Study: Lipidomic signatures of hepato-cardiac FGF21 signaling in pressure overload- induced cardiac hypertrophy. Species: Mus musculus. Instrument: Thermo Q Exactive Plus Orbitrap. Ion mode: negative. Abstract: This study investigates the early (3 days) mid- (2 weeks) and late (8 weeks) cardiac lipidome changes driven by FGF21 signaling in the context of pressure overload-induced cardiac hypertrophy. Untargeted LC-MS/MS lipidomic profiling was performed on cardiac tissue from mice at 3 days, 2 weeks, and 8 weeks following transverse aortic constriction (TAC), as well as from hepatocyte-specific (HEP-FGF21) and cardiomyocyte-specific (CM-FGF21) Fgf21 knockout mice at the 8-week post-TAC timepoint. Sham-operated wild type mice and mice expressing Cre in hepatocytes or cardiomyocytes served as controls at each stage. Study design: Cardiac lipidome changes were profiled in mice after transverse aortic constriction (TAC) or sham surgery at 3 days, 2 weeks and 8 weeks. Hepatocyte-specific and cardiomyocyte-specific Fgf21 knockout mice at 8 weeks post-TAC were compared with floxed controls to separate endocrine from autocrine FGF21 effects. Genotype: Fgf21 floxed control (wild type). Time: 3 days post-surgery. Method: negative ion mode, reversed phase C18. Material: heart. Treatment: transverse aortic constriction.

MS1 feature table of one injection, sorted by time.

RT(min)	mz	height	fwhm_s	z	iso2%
14.61	155.8644	1.1e5	6	-	-
14.61	167.8332	1.1e5	5	-	-
14.61	209.8221	1.0e5	22	-	-
14.61	200.8871	9.9e4	7	-	-
14.61	216.8455	9.8e4	6	-	-
14.61	213.9103	9.8e4	18	-	-
14.61	174.8279	8.6e4	4	-	-
14.61	210.9160	8.3e4	5	-	-
14.61	244.9531	8.3e4	6	-	-
14.61	172.8308	8.0e4	5	-	-
14.61	218.8751	7.1e4	14	-	-
14.61	157.8997	6.6e4	15	-	-
14.61	326.8888	6.3e4	7	-	-
14.61	218.8770	6.1e4	8	-	-
14.61	201.1123	6.1e4	10	-	-
14.61	332.8271	6.1e4	25	-	-
14.61	244.9169	5.8e4	30	-	-
14.63	171.8842	2.8e5	23	-	-
14.63	219.8747	2.2e5	27	-	-
14.63	221.8292	2.0e5	12	-	-
14.63	1035.7652	1.4e5	7	1	-
14.63	1054.7862	1.2e5	6	1	-
14.65	212.9972	6.2e4	4	-	-
14.65	399.8869	6.1e4	21	-	-
14.66	283.7818	1.2e5	26	-	-
14.66	339.7885	8.5e4	11	-	-
14.66	786.6393	6.3e4	6	-	-
14.70	341.8850	1.0e5	11	-	-
14.70	247.8923	6.1e4	32	-	-
14.72	312.7695	7.4e4	10	-	-
14.72	763.6045	6.9e4	3	-	-
14.73	198.9409	1.7e5	122	-	-
14.73	314.8661	1.3e5	28	-	-
14.73	890.6873	1.1e5	8	1	-
14.73	314.7666	7.0e4	12	-	-
14.75	887.7241	1.4e5	6	1	-
14.75	1004.7706	8.8e4	4	1	-
14.76	303.0075	7.1e4	98	-	-
14.77	682.6367	1.8e5	4	1	-
14.77	916.7031	1.5e5	8	1	-
